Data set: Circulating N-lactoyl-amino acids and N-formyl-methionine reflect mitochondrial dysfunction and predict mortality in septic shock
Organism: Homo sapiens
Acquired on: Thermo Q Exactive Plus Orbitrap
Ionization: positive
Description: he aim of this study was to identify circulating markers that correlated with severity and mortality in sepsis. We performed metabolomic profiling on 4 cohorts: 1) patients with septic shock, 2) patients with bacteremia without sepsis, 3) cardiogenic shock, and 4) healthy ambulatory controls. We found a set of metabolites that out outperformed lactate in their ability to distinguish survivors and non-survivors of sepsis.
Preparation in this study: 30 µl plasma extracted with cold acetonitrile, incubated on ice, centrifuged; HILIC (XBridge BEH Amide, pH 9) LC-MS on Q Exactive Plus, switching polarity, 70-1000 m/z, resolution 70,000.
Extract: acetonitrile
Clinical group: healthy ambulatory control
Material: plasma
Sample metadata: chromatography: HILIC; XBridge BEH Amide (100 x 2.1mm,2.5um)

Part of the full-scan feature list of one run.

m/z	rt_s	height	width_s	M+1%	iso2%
813.999	350	1.2e6	9	52	-
104.992	352	3.4e8	17	2	1
186.995	352	2.2e8	37	4	1
144.985	353	4.1e6	13	-	-
652.015	353	1.2e6	6	-	-
207.014	353	1.1e6	8	-	-
418.989	353	9.9e5	21	-	-
191.040	354	4.9e7	7	5	-
147.076	354	1.7e7	7	6	-
355.046	354	1.5e7	7	12	-
130.050	354	1.3e7	7	6	-
273.043	354	1.3e7	7	6	-
437.049	354	7.7e6	7	11	-
519.052	354	6.7e6	7	13	-
601.055	354	6.0e6	7	14	4
295.025	354	3.8e6	7	-	-
151.048	354	3.4e6	7	-	-
683.058	354	3.0e6	7	20	-
213.022	354	2.7e6	7	-	-
379.007	354	2.7e6	7	-	-
84.044	354	2.4e6	7	-	-
461.010	354	2.1e6	6	-	-
765.061	354	1.9e6	6	26	-
625.016	354	1.9e6	6	-	-
152.032	354	1.9e6	7	-	-
441.094	354	1.7e6	6	-	-
543.014	354	1.5e6	6	-	-
570.012	354	1.5e6	6	40	-
611.013	354	1.3e6	7	-	-
707.019	354	1.3e6	7	-	-
523.097	354	1.3e6	6	-	-
847.065	354	1.2e6	6	-	-
581.992	354	1.1e6	6	48	-
359.091	354	9.7e5	5	-	-
540.991	354	9.4e5	6	-	-
529.010	354	9.4e5	6	-	-
170.062	355	1.4e6	7	-	-
605.100	355	1.1e6	6	-	-
200.041	357	4.0e6	9	7	-
178.059	357	3.8e6	9	8	-
156.077	357	3.5e6	8	7	-
104.996	357	2.7e6	14	-	-
282.044	357	1.2e6	8	-	-
364.047	357	9.4e5	9	-	-
150.014	358	7.1e6	7	3	-
153.024	358	6.3e6	7	-	-
104.107	358	3.0e6	3	-	-
314.020	358	2.6e6	7	-	-
317.030	358	2.3e6	7	-	-
232.017	358	1.3e6	7	-	-
109.060	358	1.0e6	8	-	-
235.027	360	1.2e6	7	-	-
104.107	361	7.0e6	5	-	-
280.092	361	3.1e6	6	-	-
177.025	361	2.9e6	8	-	-
362.095	361	1.2e6	6	-	-
146.118	362	3.3e6	7	9	-
168.099	362	1.3e6	7	-	-
104.996	363	2.7e6	22	-	-
170.092	365	2.9e6	7	6	-
192.024	365	1.0e6	6	-	-
214.006	365	9.6e5	6	-	-
198.085	367	4.6e6	6	-	-
220.067	367	4.1e6	6	-	-
104.995	367	3.2e6	23	-	-
384.073	367	2.0e6	6	10	-
176.103	367	1.7e6	7	-	-
302.070	367	1.4e6	6	-	-
214.056	367	1.4e6	7	-	-
159.076	367	1.0e6	7	-	-
128.958	367	9.9e5	38	-	-
668.894	367	9.3e5	18	-	-
250.949	368	1.1e7	25	-	-
160.133	368	4.2e6	6	11	-
210.956	368	2.8e6	24	-	-
182.115	368	1.0e6	6	-	-
128.949	368	9.5e5	20	-	-
264.119	368	9.4e5	6	-	-
832.900	369	9.4e5	20	-	-
104.992	370	3.3e8	17	-	-
128.953	370	1.3e8	38	1	-
332.952	370	5.6e6	24	-	-
398.924	370	3.5e6	23	7	-
414.955	370	2.9e6	23	-	-
376.942	370	1.6e6	28	-	-
750.896	370	9.9e5	20	-	-
316.921	371	3.3e6	23	-	-
509.948	371	3.3e6	18	-	-
673.954	371	2.7e6	14	-	-
186.988	371	1.8e6	29	-	-
458.945	371	1.8e6	30	-	-
685.934	371	1.7e6	20	-	-
521.928	371	1.6e6	21	-	-
539.470	371	1.6e6	13	-	-
603.931	371	1.5e6	21	-	-
268.979	371	1.4e6	36	-	-
767.937	371	1.3e6	20	-	-
738.916	371	9.6e5	16	-	-
292.959	373	5.7e7	36	5	1
226.988	373	5.3e7	36	5	1
702.974	373	1.4e7	11	15	3
105.996	373	7.3e6	14	-	-
497.967	373	5.6e6	13	9	-
144.985	373	4.9e6	24	-	-
562.930	373	4.5e6	22	11	4
480.927	373	4.3e6	22	9	-
496.958	373	3.6e6	23	-	-
808.939	373	3.4e6	21	19	-
550.949	373	3.2e6	20	-	-
578.961	373	2.2e6	22	-	-
468.946	373	2.1e6	17	-	-
186.988	373	1.7e6	11	-	-
622.950	373	1.6e6	21	18	-
540.948	373	1.6e6	24	-	-
609.493	373	1.5e6	8	40	-
485.986	373	1.3e6	9	-	-
580.472	373	1.3e6	21	-	-
972.945	373	1.2e6	11	30	-
919.963	373	1.1e6	9	20	-
660.964	373	1.0e6	23	-	-
704.953	373	1.0e6	15	-	-
374.962	375	3.1e7	34	8	-
538.969	375	2.8e7	23	10	3
456.965	375	2.3e7	34	11	3
620.971	375	2.0e7	13	14	3
784.977	375	9.7e6	11	21	-
567.989	375	8.1e6	9	35	-
526.988	375	7.3e6	9	8	-
843.019	375	7.1e6	9	23	-
866.980	375	6.0e6	10	20	-
579.970	375	5.4e6	10	8	-
644.933	375	5.3e6	20	-	-
268.987	375	4.7e6	11	-	-
608.991	375	4.4e6	9	13	-
726.936	375	4.4e6	21	17	-
649.992	375	3.9e6	9	39	-
661.973	375	3.8e6	10	14	-
591.951	375	3.1e6	17	-	-
632.952	375	3.0e6	20	-	-
948.984	375	2.9e6	10	28	-
690.994	375	2.6e6	8	16	-
743.976	375	2.6e6	9	-	-
516.987	375	2.4e6	36	13	-
435.009	375	2.4e6	34	10	-
714.955	375	2.4e6	21	15	-
762.020	375	2.3e6	9	29	-
104.989	375	2.3e6	20	-	-
731.995	375	2.3e6	8	20	-
353.006	375	2.2e6	34	-	-
472.997	375	2.2e6	33	14	-
390.994	375	2.1e6	33	-	-
104.989	375	2.1e6	12	-	-
890.942	375	1.8e6	22	24	-
755.956	375	1.8e6	13	19	-
796.959	375	1.6e6	10	17	-
772.996	375	1.5e6	8	-	-
837.960	375	1.5e6	11	26	-
825.979	375	1.4e6	9	54	-
878.961	375	1.3e6	9	20	-
621.473	375	1.2e6	9	-	-
128.949	375	1.1e6	17	-	-
703.476	375	1.1e6	11	-	-
907.982	375	1.0e6	10	-	-
813.998	375	1.0e6	8	50	-
104.997	375	1.0e6	25	-	-
926.026	375	1.0e6	7	-	-
498.469	375	9.6e5	33	53	-
105.996	376	5.9e6	10	-	-
187.005	377	1.2e6	7	-	-
545.019	378	2.4e6	3	31	15
627.022	378	1.5e6	3	-	-
359.031	379	2.4e7	6	19	12
381.013	379	1.4e7	6	20	13
463.016	379	4.1e6	5	24	12
421.005	379	3.6e6	6	22	15
203.053	379	2.9e6	6	-	-
234.918	379	2.6e6	8	-	-
168.946	379	1.7e6	12	-	-
464.995	379	1.7e6	5	23	-
441.034	379	1.3e6	5	22	-
486.977	379	1.2e6	5	24	20
503.008	379	1.2e6	5	-	-
274.910	379	1.0e6	12	-	-
337.049	380	3.2e7	6	19	13
365.105	380	2.6e6	6	13	-
443.013	380	1.0e6	5	30	-
651.108	380	9.7e5	5	46	42
315.067	381	4.8e7	6	20	13
377.145	381	6.3e6	8	-	-
178.059	381	5.0e6	10	6	-
169.058	381	3.3e6	6	-	-
198.085	381	1.7e6	6	-	-
367.121	381	1.5e6	6	16	-
293.098	381	1.1e6	7	12	-
170.092	383	9.7e6	8	8	1
393.119	384	1.4e6	11	-	-
156.077	385	1.7e7	13	7	-
110.071	385	3.1e6	13	5	-
162.112	386	1.2e6	21	-	-
171.169	386	1.1e6	21	-	-
372.190	388	1.1e6	11	-	-
293.098	393	3.0e7	4	11	-
235.093	393	1.9e7	4	9	1
315.080	393	7.8e6	4	10	2
147.076	393	6.4e6	6	6	1
130.050	393	4.9e6	6	6	-
276.119	393	4.4e6	5	11	-
142.939	393	3.8e6	6	-	-
164.921	393	2.3e6	7	-	-
249.108	393	2.2e6	4	8	-
118.086	393	1.4e6	20	-	-
84.044	393	1.2e6	17	5	-
116.071	393	9.5e5	17	6	-
262.888	394	1.8e6	6	-	-
132.077	394	1.1e6	17	6	-
229.118	394	1.1e6	6	10	-
337.061	399	1.8e6	5	-	-
159.076	399	1.1e6	6	-	-
315.080	400	2.5e8	14	11	2
235.092	400	2.4e7	9	9	1
189.087	400	1.9e7	7	8	-
187.071	400	4.8e6	6	7	-
131.081	400	3.4e6	5	-	-
129.066	400	1.9e6	6	-	-
645.118	401	1.4e6	8	18	-
351.151	401	1.2e6	7	-	-
293.098	402	1.1e9	7	11	2
623.135	402	2.4e7	6	21	5
160.060	402	2.2e7	6	-	-
132.066	402	8.4e6	8	5	-
247.092	402	5.6e6	7	8	-
102.055	402	3.0e6	6	5	-
953.172	402	1.8e6	6	41	-
114.055	402	1.3e6	8	-	-
346.009	402	1.2e6	18	15	-
73.452	402	1.2e6	5	-	-
331.045	403	2.4e8	7	11	2
661.082	403	2.4e7	6	22	6
372.071	403	1.7e7	7	11	2
496.063	403	8.7e6	5	33	-
353.026	403	6.5e6	10	12	-
335.037	403	5.0e6	7	11	-
391.065	403	3.7e6	7	16	-
186.539	403	1.3e6	7	27	-
991.119	403	1.2e6	6	44	-
349.055	403	1.1e6	6	-	-
287.055	403	9.7e5	7	-	-
331.053	409	5.9e6	7	12	-
118.086	413	1.4e6	86	-	-
129.066	413	1.1e6	11	6	-
337.062	413	1.0e6	17	10	-
156.077	414	6.1e6	6	-	-
147.076	414	2.7e6	24	6	-
130.050	414	2.0e6	26	5	-
337.172	415	8.5e6	6	12	2
343.192	415	7.0e6	6	6	1
170.092	415	3.1e6	24	8	-
295.150	416	3.1e6	10	12	2
301.170	416	2.4e6	10	6	2
110.071	420	1.1e6	40	5	-
156.077	421	6.4e6	10	7	-
309.166	423	1.9e6	8	12	2
315.186	423	1.5e6	8	7	5
241.031	424	2.9e6	13	6	9
263.013	424	9.8e5	13	6	8
156.077	428	5.5e6	5	-	-
128.954	449	2.1e6	66	1	-
203.150	455	1.3e7	13	9	-
156.077	457	2.5e6	24	-	-
188.139	469	1.3e6	11	8	-
189.135	477	7.6e6	13	8	-
130.097	484	6.0e6	12	6	-
127.098	484	2.9e6	11	5	-
197.101	484	2.3e6	12	6	-
84.081	485	1.5e6	4	-	-
175.111	485	1.1e6	16	-	-
349.230	485	1.0e6	9	11	-
176.116	487	2.3e6	17	7	2
158.092	487	1.0e6	7	8	-
175.119	488	1.6e8	17	6	-
169.095	489	2.0e6	6	7	-
116.071	490	1.1e7	31	0	-
133.097	490	1.1e7	31	-	-
161.128	490	7.0e6	11	7	-
191.077	490	2.2e6	17	-	-
102.091	490	1.9e6	16	7	-
147.113	491	3.4e7	16	0	-
130.086	491	1.7e7	16	6	-
84.081	491	5.4e6	9	6	-
115.087	491	2.8e6	31	6	-
148.116	491	2.3e6	15	2	-
189.160	494	7.9e6	11	10	-
84.081	495	4.6e6	6	-	-
118.086	498	1.3e6	122	7	2
156.077	505	1.2e6	16	-	-
175.144	510	3.2e6	5	9	-
156.077	534	1.2e6	9	-	-
346.009	545	2.3e6	65	11	2
156.077	545	1.2e6	97	-	-
315.080	555	5.5e6	133	11	2
122.081	555	9.7e5	227	-	-
118.086	617	1.1e6	11	-	-
116.071	617	9.7e5	11	-	-
118.086	635	1.1e6	17	-	-
118.086	644	1.1e6	21	-	-
118.086	689	1.1e6	37	-	-
118.086	709	1.1e6	12	-	-
118.086	714	1.1e6	9	-	-
118.086	726	1.0e6	70	-	-
118.086	807	1.0e6	32	-	-
118.086	832	9.7e5	12	-	-
118.086	849	1.1e6	17	-	-
276.196	858	9.6e5	8	17	-
122.081	859	1.1e6	113	-	-
256.300	884	4.2e6	10	19	1
88.076	899	1.0e6	8	6	-
88.076	901	1.2e6	16	5	-
130.159	905	2.6e6	5	8	-
99.055	928	7.2e6	5	-	-
99.079	928	2.7e6	6	-	-
